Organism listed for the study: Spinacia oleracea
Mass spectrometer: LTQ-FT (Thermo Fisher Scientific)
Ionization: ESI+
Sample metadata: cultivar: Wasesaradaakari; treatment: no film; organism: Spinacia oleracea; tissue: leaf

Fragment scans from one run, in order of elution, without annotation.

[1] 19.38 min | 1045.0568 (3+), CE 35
BEGIN PEAKS
> 969.5027 22
> 972.7469 34
> 975.7916 22
> 984.3369 57
> 985.6404 26
> 987.0020 21
> 990.1875 65
> 996.2802 33
> 998.6949 34
> 1000.7144 27
> 1004.1276 32
> 1006.6963 20
> 1007.6190 50
> 1010.2715 69
> 1012.7152 52
> 1013.4681 54
> 1014.1106 31
> 1015.1322 38
> 1019.2690 100
> 1020.4572 36
> 1023.1990 95
> 1025.4910 28
> 1029.2697 39
> 1319.0317 27
> 1372.0728 32
> 1396.4783 20
> 1429.4877 46
> 1430.6627 29
> 1435.5236 23
> 1453.2877 23
> 1459.5773 21
> 1476.2369 36
> 1480.4254 20
> 1481.9907 27
> 1484.3370 62
> 1485.1162 34
END PEAKS

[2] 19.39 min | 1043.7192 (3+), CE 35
BEGIN PEAKS
> 958.3401 30
> 963.5012 20
> 964.5438 32
> 965.5811 24
> 979.7974 46
> 986.2544 20
> 989.1978 89
> 993.1740 31
> 994.4028 28
> 995.5347 35
> 997.7152 20
> 1002.3168 21
> 1003.4257 30
> 1006.1151 22
> 1009.0410 73
> 1009.9193 32
> 1012.0891 70
> 1012.8257 36
> 1015.1278 21
> 1016.2065 20
> 1017.9019 42
> 1018.5701 100
> 1022.0874 40
> 1361.6484 36
> 1370.6588 54
> 1409.3668 23
> 1411.7223 21
> 1417.2333 20
> 1427.7365 45
> 1428.8004 53
> 1436.4766 21
> 1454.2494 26
> 1480.7450 26
> 1482.7374 54
> 1483.6693 31
> 1516.7616 22
END PEAKS

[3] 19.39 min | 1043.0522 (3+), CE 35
BEGIN PEAKS
> 934.1310 22
> 946.2008 36
> 952.4500 22
> 954.3538 24
> 963.8779 30
> 970.9058 24
> 974.8591 28
> 986.6135 39
> 987.6304 24
> 988.6868 75
> 989.4028 23
> 995.2722 47
> 998.9595 44
> 1002.8433 49
> 1003.6560 34
> 1006.6288 37
> 1008.9277 78
> 1012.5505 95
> 1017.9458 100
> 1018.7211 37
> 1019.7512 35
> 1022.3210 38
> 1366.8749 51
> 1379.0188 24
> 1393.3427 32
> 1398.2268 24
> 1427.3021 44
> 1427.9985 48
> 1436.2850 25
> 1438.7491 27
> 1444.8926 25
> 1471.4935 27
> 1474.1814 28
> 1480.0155 46
> 1482.8036 89
> 1500.1777 49
END PEAKS

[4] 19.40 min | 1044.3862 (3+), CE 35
BEGIN PEAKS
> 931.3331 23
> 952.3750 27
> 964.2434 22
> 978.0327 31
> 979.2188 22
> 983.4731 51
> 986.9413 28
> 989.0492 100
> 990.0466 42
> 993.3621 22
> 1000.1852 27
> 1002.1172 22
> 1003.1747 46
> 1003.9037 46
> 1007.4880 43
> 1009.2528 67
> 1012.1885 48
> 1013.1707 46
> 1014.5621 29
> 1018.4900 71
> 1019.2107 97
> 1020.0195 38
> 1022.4000 66
> 1023.3722 21
> 1028.3173 44
> 1029.0946 22
> 1327.0150 23
> 1370.6053 36
> 1371.3992 24
> 1427.7990 38
> 1445.6078 30
> 1451.6559 24
> 1473.8756 26
> 1481.6927 24
> 1483.1906 74
> 1484.3384 38
END PEAKS

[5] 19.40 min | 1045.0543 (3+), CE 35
BEGIN PEAKS
> 952.9888 23
> 965.1694 24
> 971.2732 18
> 980.9971 30
> 982.3054 20
> 984.1506 29
> 988.1606 23
> 989.3232 44
> 990.1256 36
> 995.2793 22
> 1000.5991 25
> 1004.3579 41
> 1007.1501 19
> 1010.0618 75
> 1010.9625 19
> 1013.4863 83
> 1015.5033 23
> 1019.2942 100
> 1020.0911 27
> 1020.8170 18
> 1022.7317 20
> 1023.4442 51
> 1024.4519 22
> 1025.6006 24
> 1026.4338 29
> 1029.0889 31
> 1285.9646 19
> 1371.9745 33
> 1400.5787 21
> 1428.7515 20
> 1429.7131 55
> 1431.1774 22
> 1446.9338 21
> 1472.6586 23
> 1480.7491 20
> 1484.6088 45
END PEAKS

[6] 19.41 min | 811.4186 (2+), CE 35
BEGIN PEAKS
> 308.1773 4
> 538.2412 2
> 665.7809 15
> 666.5482 18
> 670.9081 2
> 679.7780 32
> 680.4821 48
> 722.2908 10
> 723.0089 12
> 727.6802 5
> 728.4844 3
> 736.5607 100
> 737.4021 14
> 738.0127 2
> 788.0560 16
> 789.0786 2
> 793.0955 9
> 793.8384 3
> 994.3455 5
> 1065.4316 9
> 1066.4431 6
> 1136.5164 2
> 1164.5007 19
> 1165.5386 15
> 1166.4863 4
> 1221.4335 10
> 1222.4368 10
END PEAKS

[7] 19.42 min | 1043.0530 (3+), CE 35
BEGIN PEAKS
> 946.9709 39
> 955.0754 39
> 956.5347 32
> 957.6826 47
> 962.2729 58
> 964.1694 40
> 974.3098 32
> 986.7070 41
> 988.9077 94
> 992.9014 34
> 994.2844 40
> 995.3070 31
> 996.2072 38
> 1000.7273 43
> 1003.1283 78
> 1006.5210 60
> 1009.2020 100
> 1010.0079 37
> 1012.2794 31
> 1013.1968 44
> 1017.1423 37
> 1018.0266 86
> 1018.7496 81
> 1020.0881 32
> 1022.9276 59
> 1025.6774 38
> 1326.1091 31
> 1370.0743 32
> 1378.0894 44
> 1428.2186 55
> 1445.3167 32
> 1451.8540 44
> 1456.7694 45
> 1479.0226 34
> 1483.2394 84
> 1487.0620 34
END PEAKS

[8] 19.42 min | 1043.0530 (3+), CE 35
BEGIN PEAKS
> 927.8676 15
> 942.6140 24
> 957.7903 17
> 963.8613 17
> 978.9001 19
> 982.7837 16
> 984.5913 18
> 987.7493 21
> 988.8413 33
> 994.7965 18
> 1000.4895 19
> 1003.0256 23
> 1006.3698 16
> 1009.0115 35
> 1009.6492 18
> 1012.0089 32
> 1012.6582 35
> 1014.4574 36
> 1016.3607 17
> 1018.2131 100
> 1022.0823 41
> 1022.9191 35
> 1025.2732 19
> 1213.4806 19
> 1284.4055 14
> 1298.2242 16
> 1370.0779 48
> 1427.4850 42
> 1428.2288 18
> 1442.1256 17
> 1445.2665 24
> 1451.6960 25
> 1480.5878 23
> 1483.0139 37
> 1487.0073 24
> 1492.3275 14
END PEAKS

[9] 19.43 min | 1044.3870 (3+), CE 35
BEGIN PEAKS
> 954.8737 32
> 964.5071 31
> 980.1149 44
> 981.3643 30
> 983.2549 29
> 984.3552 29
> 987.0270 33
> 988.0409 31
> 989.3428 72
> 995.3499 26
> 997.8973 22
> 1003.0325 39
> 1003.8657 33
> 1005.9248 26
> 1008.9108 37
> 1009.7083 42
> 1012.1018 29
> 1012.9109 60
> 1015.5203 26
> 1017.9713 45
> 1018.8823 100
> 1019.7500 31
> 1022.9059 44
> 1025.3953 27
> 1028.4263 27
> 1356.3844 27
> 1361.6093 41
> 1370.3668 34
> 1391.4203 23
> 1428.0878 47
> 1429.1741 40
> 1445.5413 28
> 1480.0302 22
> 1480.8895 29
> 1483.1550 65
> 1484.0465 28
END PEAKS

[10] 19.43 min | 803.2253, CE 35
BEGIN PEAKS
> 317.3568 2
> 318.1975 18
> 328.2714 5
> 333.0928 100
> 375.1499 6
> 460.3506 3
> 461.1281 6
> 477.1501 3
> 478.9969 6
> 495.1099 10
> 538.1710 3
> 592.1327 3
> 641.0950 5
> 656.7640 7
> 670.2034 9
> 671.3271 3
> 680.5239 3
> 721.3240 3
END PEAKS

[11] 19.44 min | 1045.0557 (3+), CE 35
BEGIN PEAKS
> 941.7239 18
> 954.8546 22
> 959.3046 30
> 965.1243 24
> 970.4465 19
> 974.9517 26
> 981.0073 35
> 983.0969 23
> 984.1252 41
> 985.2465 26
> 988.3474 19
> 989.9182 61
> 990.7451 21
> 994.2249 35
> 1003.9849 29
> 1006.8527 35
> 1007.7593 19
> 1009.1929 22
> 1010.1031 70
> 1011.1493 26
> 1013.3027 83
> 1014.1970 19
> 1015.8392 25
> 1019.0371 100
> 1019.8137 67
> 1022.9341 48
> 1023.6332 51
> 1370.9906 19
> 1371.7133 27
> 1429.2808 58
> 1430.1202 41
> 1445.8662 23
> 1453.2479 35
> 1481.6423 30
> 1484.1823 64
> 1517.1168 21
END PEAKS

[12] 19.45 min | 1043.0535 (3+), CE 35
BEGIN PEAKS
> 945.8591 26
> 958.6479 23
> 963.8025 24
> 979.7161 52
> 983.1566 34
> 986.7544 39
> 988.8545 98
> 992.3506 23
> 995.5100 27
> 1003.3297 79
> 1005.4509 38
> 1006.5059 31
> 1008.5228 35
> 1009.4473 53
> 1011.8728 26
> 1012.8865 100
> 1013.8247 24
> 1014.9001 26
> 1018.1750 100
> 1019.2340 37
> 1022.0818 37
> 1022.8905 24
> 1025.6931 32
> 1027.8749 20
> 1338.5720 25
> 1348.3633 22
> 1370.7241 34
> 1381.1862 21
> 1399.0457 27
> 1418.7217 20
> 1419.9282 20
> 1427.2192 27
> 1452.1049 25
> 1482.2379 25
> 1483.0331 65
> 1493.6334 22
END PEAKS

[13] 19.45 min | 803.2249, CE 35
BEGIN PEAKS
> 317.1488 4
> 318.1878 19
> 328.2872 5
> 333.1472 100
> 374.9985 9
> 399.1871 3
> 460.2387 11
> 461.1714 8
> 477.2524 3
> 478.9579 6
> 495.0243 9
> 538.2587 4
> 592.3220 6
> 641.2094 5
> 656.7294 7
> 670.1946 11
> 671.1661 2
> 672.7565 2
> 736.9168 2
> 784.4821 3
END PEAKS

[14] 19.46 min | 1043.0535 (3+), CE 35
BEGIN PEAKS
> 933.1094 17
> 936.4584 13
> 953.2192 13
> 956.2391 18
> 957.9994 17
> 964.1997 15
> 969.9553 14
> 973.5833 25
> 983.0122 24
> 985.2378 13
> 986.3340 17
> 989.0681 47
> 995.1934 28
> 997.5524 23
> 1002.9230 28
> 1006.4648 27
> 1008.3008 26
> 1009.0938 29
> 1011.3513 31
> 1012.3289 83
> 1013.8995 29
> 1016.3040 28
> 1018.0082 100
> 1019.3203 23
> 1022.0537 65
> 1024.7227 19
> 1326.5431 13
> 1360.6968 15
> 1363.9684 20
> 1370.1179 37
> 1427.6246 39
> 1445.1530 15
> 1457.6556 14
> 1482.4222 40
> 1483.1254 22
> 1492.3165 17
END PEAKS

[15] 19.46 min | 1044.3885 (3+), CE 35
BEGIN PEAKS
> 958.5161 23
> 964.4954 22
> 970.2551 17
> 974.3284 19
> 979.9790 27
> 983.6899 25
> 986.3169 19
> 989.5055 47
> 995.6234 25
> 997.3192 21
> 1004.2723 29
> 1005.2285 26
> 1006.4216 46
> 1007.2667 27
> 1009.3910 45
> 1010.0991 19
> 1012.9257 89
> 1014.0146 19
> 1018.0823 32
> 1018.9053 100
> 1019.9116 21
> 1022.5618 22
> 1023.3910 22
> 1026.3104 25
> 1028.5509 25
> 1371.1049 21
> 1412.2029 21
> 1423.9878 22
> 1428.7188 36
> 1430.1887 24
> 1437.4330 20
> 1458.2203 22
> 1475.2000 18
> 1481.3749 25
> 1483.5508 36
> 1484.5153 21
END PEAKS

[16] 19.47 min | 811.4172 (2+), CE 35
BEGIN PEAKS
> 290.2979 2
> 308.2000 5
> 421.2227 4
> 456.2439 4
> 626.1977 3
> 665.8171 18
> 666.4683 27
> 667.4161 3
> 671.2677 3
> 680.0481 98
> 680.9011 17
> 714.5091 3
> 722.6609 29
> 723.5192 5
> 727.6503 8
> 728.3305 4
> 736.2307 63
> 736.9497 100
> 737.9344 4
> 787.7772 11
> 788.5457 13
> 792.7595 4
> 793.5671 12
> 794.4941 4
> 795.4526 3
> 994.3652 7
> 995.3599 5
> 1065.4049 13
> 1066.4487 10
> 1136.5182 3
> 1164.5210 29
> 1165.4929 22
> 1166.5280 8
> 1221.4675 15
> 1222.5093 12
> 1223.4910 4
END PEAKS

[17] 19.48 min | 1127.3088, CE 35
BEGIN PEAKS
> 440.9734 4
> 740.5817 3
> 770.3387 2
> 822.6876 3
> 866.4012 10
> 881.4382 2
> 884.5269 2
> 915.6064 4
> 979.3470 7
> 997.4204 14
> 1040.4602 4
> 1067.5251 26
> 1068.4954 100
> 1069.5753 52
> 1098.4845 9
> 1108.5891 50
> 1109.4276 7
END PEAKS

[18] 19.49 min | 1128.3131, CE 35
BEGIN PEAKS
> 320.8287 7
> 496.4011 4
> 787.4044 8
> 946.7070 3
> 952.5464 3
> 981.1884 4
> 997.0632 12
> 999.0482 11
> 1013.1780 7
> 1021.4131 4
> 1040.3396 3
> 1055.5481 4
> 1063.9585 3
> 1067.5115 12
> 1068.5663 8
> 1069.6379 100
> 1070.6309 4
> 1083.2411 4
> 1109.5916 41
> 1111.1830 4
END PEAKS

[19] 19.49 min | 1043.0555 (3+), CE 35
BEGIN PEAKS
> 921.0067 16
> 928.5422 17
> 952.2571 17
> 954.5790 22
> 963.3253 15
> 982.9940 24
> 984.1788 18
> 986.2645 15
> 987.0684 22
> 988.5981 100
> 989.4968 41
> 991.4858 21
> 997.7844 38
> 999.2351 15
> 1006.6008 26
> 1009.2153 48
> 1012.1450 16
> 1012.7798 36
> 1013.7089 20
> 1014.8091 15
> 1018.1832 65
> 1018.9465 47
> 1019.9885 30
> 1022.6346 38
> 1024.8391 18
> 1028.3163 37
> 1357.1329 15
> 1370.4904 46
> 1427.6576 25
> 1428.7566 24
> 1452.6517 21
> 1455.1439 16
> 1479.8983 16
> 1481.0018 25
> 1482.7649 53
> 1483.6046 41
END PEAKS

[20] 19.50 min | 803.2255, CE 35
BEGIN PEAKS
> 318.1022 15
> 328.2030 23
> 333.1488 100
> 375.2474 11
> 441.6892 3
> 460.2516 43
> 461.2818 15
> 479.1512 7
> 494.8818 11
> 538.2172 24
> 557.1396 3
> 580.1603 5
> 583.1533 4
> 592.3348 23
> 593.5038 4
> 606.7613 3
> 634.1569 4
> 656.8648 9
> 666.6884 6
> 670.3496 49
> 671.3609 14
> 672.7407 12
> 677.2288 7
> 715.2745 4
> 721.0016 10
> 725.5770 3
> 728.2419 4
> 729.2294 10
> 729.8757 6
> 736.5060 3
> 748.7910 5
> 753.9789 6
> 767.4879 5
> 780.9157 4
> 785.6496 3
> 790.3168 11
END PEAKS

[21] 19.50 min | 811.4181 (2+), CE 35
BEGIN PEAKS
> 308.2385 4
> 456.2392 3
> 666.0932 23
> 666.9191 5
> 680.0560 67
> 680.9797 11
> 722.3846 9
> 723.0226 10
> 727.6529 8
> 728.6146 2
> 736.5735 100
> 737.4798 19
> 788.0731 17
> 789.0810 3
> 793.2122 8
> 793.9664 3
> 994.3994 4
> 995.3881 3
> 1065.3547 8
> 1066.3494 4
> 1164.4370 21
> 1165.4763 13
> 1166.4404 3
> 1221.5591 12
> 1222.5431 9
> 1223.4589 3
END PEAKS

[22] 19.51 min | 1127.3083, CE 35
BEGIN PEAKS
> 587.2442 2
> 784.1935 3
> 787.7223 2
> 865.6951 2
> 866.4980 5
> 928.8967 4
> 947.2493 3
> 951.6399 9
> 996.4191 4
> 998.6543 3
> 1040.5206 5
> 1041.8466 3
> 1066.5461 4
> 1067.9078 43
> 1068.5920 100
> 1069.6353 40
> 1073.4000 3
> 1083.0801 4
> 1098.6371 8
> 1099.6858 3
> 1108.4594 26
> 1109.7480 13
END PEAKS

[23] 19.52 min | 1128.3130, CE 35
BEGIN PEAKS
> 673.3520 3
> 688.4462 2
> 855.7103 3
> 865.1562 5
> 900.8756 8
> 935.0378 7
> 969.5795 2
> 997.6609 5
> 998.5925 5
> 1010.5404 3
> 1021.5769 5
> 1025.8975 6
> 1030.8667 4
> 1041.2834 6
> 1065.5581 4
> 1068.4517 4
> 1069.6128 100
> 1100.9949 8
> 1109.4795 29
END PEAKS

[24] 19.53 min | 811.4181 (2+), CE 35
BEGIN PEAKS
> 308.1650 6
> 421.2498 3
> 439.2833 3
> 456.2620 2
> 533.3258 2
> 657.6680 4
> 666.0812 29
> 666.9111 4
> 671.5223 3
> 679.7356 43
> 680.5015 61
> 681.3967 4
> 722.6302 26
> 723.4232 5
> 727.6938 7
> 728.5205 4
> 736.2416 57
> 736.9540 100
> 737.9732 3
> 780.1333 3
> 788.1074 25
> 789.0269 6
> 793.0591 10
> 793.8276 8
> 994.3157 6
> 995.4578 5
> 1065.3320 13
> 1066.4165 10
> 1136.5374 2
> 1164.4735 26
> 1165.4821 19
> 1166.5947 8
> 1221.5217 13
> 1222.5164 13
> 1223.4277 4
> 1359.4902 2
END PEAKS

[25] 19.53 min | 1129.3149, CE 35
BEGIN PEAKS
> 661.2006 76
> 673.1022 27
> 728.2452 100
> 770.8414 19
> 874.5428 26
> 929.3353 60
> 964.5948 51
> 974.4785 81
> 1070.8440 61
END PEAKS

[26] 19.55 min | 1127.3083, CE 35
BEGIN PEAKS
> 865.3925 3
> 996.9464 7
> 997.5974 5
> 1040.5488 4
> 1067.9346 19
> 1068.5981 100
> 1069.5302 9
> 1108.7406 10
END PEAKS

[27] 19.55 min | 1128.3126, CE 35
BEGIN PEAKS
> 334.1534 3
> 525.1134 5
> 724.0784 4
> 774.3425 8
> 821.4092 8
> 838.4843 3
> 856.9417 4
> 928.8759 7
> 971.0570 4
> 973.3798 3
> 997.5936 14
> 998.3892 4
> 1041.8831 6
> 1060.3945 10
> 1068.4189 65
> 1069.7617 100
> 1070.7001 19
> 1081.5613 5
> 1083.2157 6
> 1093.4360 8
> 1099.5419 10
> 1108.0388 5
> 1109.5248 37
> 1110.4143 3
END PEAKS

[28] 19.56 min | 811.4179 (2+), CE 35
BEGIN PEAKS
> 538.1851 3
> 555.2899 2
> 666.0986 26
> 666.9935 6
> 671.5579 5
> 679.7761 37
> 680.4255 59
> 681.4078 2
> 722.5792 21
> 723.5204 5
> 728.0640 8
> 736.6384 100
> 737.3561 14
> 737.9758 3
> 764.1293 2
> 781.0763 2
> 787.8043 7
> 788.6288 8
> 792.7646 4
> 793.4268 4
> 794.0438 8
> 994.4219 5
> 995.5320 4
> 1065.4337 10
> 1066.4177 10
> 1067.3147 3
> 1137.4343 3
> 1164.4077 19
> 1165.4116 18
> 1166.4930 4
> 1221.5065 10
> 1222.4866 12
> 1223.6233 4
END PEAKS

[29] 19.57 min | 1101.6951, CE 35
BEGIN PEAKS
> 339.2969 8
> 372.3449 5
> 391.2241 5
> 485.2324 19
> 486.3347 9
> 504.2381 6
> 514.1797 4
> 536.2024 5
> 598.2064 4
> 607.2998 12
> 619.3646 4
> 647.2363 27
> 665.3057 100
> 745.1752 3
> 859.4307 4
> 873.3927 2
> 874.1418 2
> 890.9336 3
> 891.7288 9
> 892.5535 7
> 970.3123 4
> 988.3464 4
> 1042.8323 3
> 1043.5237 17
> 1073.5208 3
> 1083.5293 33
END PEAKS

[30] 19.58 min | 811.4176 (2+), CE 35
BEGIN PEAKS
> 308.2893 4
> 421.3252 2
> 439.2708 3
> 456.2560 2
> 666.0064 24
> 667.0338 5
> 671.1863 2
> 680.0557 77
> 681.0123 11
> 713.9588 2
> 722.2985 13
> 723.0759 13
> 727.6106 7
> 728.5107 2
> 736.5556 100
> 737.5621 15
> 780.2609 2
> 788.0817 18
> 788.8726 4
> 793.1368 7
> 794.0237 6
> 994.4213 6
> 995.3448 3
> 1065.4653 9
> 1066.5139 5
> 1137.5707 2
> 1164.4940 24
> 1165.4827 17
> 1166.4995 4
> 1221.4929 13
> 1222.5139 8
> 1223.4441 4
END PEAKS

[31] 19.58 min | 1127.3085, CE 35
BEGIN PEAKS
> 865.5574 4
> 896.5645 2
> 965.2189 3
> 996.6432 4
> 997.5452 7
> 998.5565 3
> 1040.7964 6
> 1042.8970 3
> 1066.6794 5
> 1067.8494 16
> 1068.5942 100
> 1069.4058 10
> 1098.7214 3
> 1099.9153 2
> 1108.0071 4
> 1108.6790 19
> 1109.3234 3
END PEAKS

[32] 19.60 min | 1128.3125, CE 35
BEGIN PEAKS
> 366.3112 7
> 634.2456 7
> 942.2096 7
> 952.5957 5
> 978.3903 4
> 998.6875 3
> 1041.6372 6
> 1042.6443 9
> 1062.9504 9
> 1063.9292 5
> 1068.5505 3
> 1069.5876 100
> 1070.6443 15
> 1099.6658 3
> 1100.6921 7
> 1109.3228 14
> 1110.8733 31
> 1111.5176 3
END PEAKS

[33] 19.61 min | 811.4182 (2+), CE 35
BEGIN PEAKS
> 308.2518 5
> 421.2186 3
> 439.2263 6
> 538.3473 3
> 657.5761 4
> 665.8231 21
> 666.4683 20
> 671.5687 5
> 679.7290 54
> 680.5364 80
> 722.6255 27
> 723.4615 7
> 727.5435 7
> 728.2983 5
> 736.3013 95
> 736.9686 100
> 738.0620 5
> 780.2759 3
> 787.7704 12
> 788.4818 21
> 789.7231 2
> 793.0286 13
> 793.9718 7
> 994.4468 7
> 995.5505 3
> 1065.4298 15
> 1066.4331 9
> 1067.3723 3
> 1136.4153 3
> 1164.4579 33
> 1165.4946 21
> 1166.4674 9
> 1221.4813 19
> 1222.4919 13
> 1223.4696 4
> 1358.5050 2
END PEAKS

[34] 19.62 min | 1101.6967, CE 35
BEGIN PEAKS
> 339.1985 6
> 391.2144 4
> 485.2323 21
> 486.3178 9
> 504.2721 4
> 536.3392 2
> 598.3412 2
> 607.2626 12
> 619.2770 3
> 632.3176 5
> 647.2584 22
> 665.3169 100
> 745.2400 2
> 833.4060 2
> 834.1896 5
> 891.2258 6
> 892.3906 5
> 970.3826 4
> 988.3696 5
> 1043.3181 16
> 1083.6191 23
END PEAKS

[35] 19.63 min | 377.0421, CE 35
BEGIN PEAKS
> 307.9998 41
> 308.9987 100
END PEAKS

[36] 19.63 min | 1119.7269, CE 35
BEGIN PEAKS
> 408.1021 14
> 624.9711 10
> 829.1335 10
> 921.2231 34
> 940.1370 9
> 972.8115 29
> 1015.2466 25
> 1098.6843 100
> 1101.1846 16
END PEAKS

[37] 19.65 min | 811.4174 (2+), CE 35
BEGIN PEAKS
> 308.1888 3
> 439.2385 2
> 538.2350 2
> 657.1558 2
> 666.0715 24
> 666.9565 4
> 680.0503 73
> 680.9746 12
> 722.2962 9
> 723.0295 13
> 727.6730 6
> 728.5607 3
> 736.5593 100
> 737.4495 23
> 788.1047 15
> 788.9459 3
> 792.7577 5
> 793.6171 9
> 994.3461 6
> 995.3571 3
> 1065.4534 11
> 1066.4626 5
> 1164.5049 20
> 1165.4744 16
> 1166.4716 5
> 1221.4612 12
> 1222.4246 8
> 1223.4813 3
END PEAKS

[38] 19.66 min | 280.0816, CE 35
BEGIN PEAKS
> 147.0919 100
END PEAKS

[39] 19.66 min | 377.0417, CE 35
BEGIN PEAKS
> 307.9914 45
> 308.9567 100
END PEAKS

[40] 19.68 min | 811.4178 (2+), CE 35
BEGIN PEAKS
> 308.2428 2
> 665.8058 12
> 666.5815 14
> 679.7656 30
> 680.4316 45
> 722.3829 9
> 723.0255 14
> 727.9612 5
> 736.5641 100
> 737.4075 13
> 787.7795 8
> 788.6036 12
> 793.1324 6
> 794.0338 3
> 994.3936 4
> 995.4592 3
> 1065.4209 9
> 1066.4175 5
> 1164.4636 19
> 1165.5089 13
> 1166.4688 4
> 1221.4387 11
> 1222.4714 8
END PEAKS
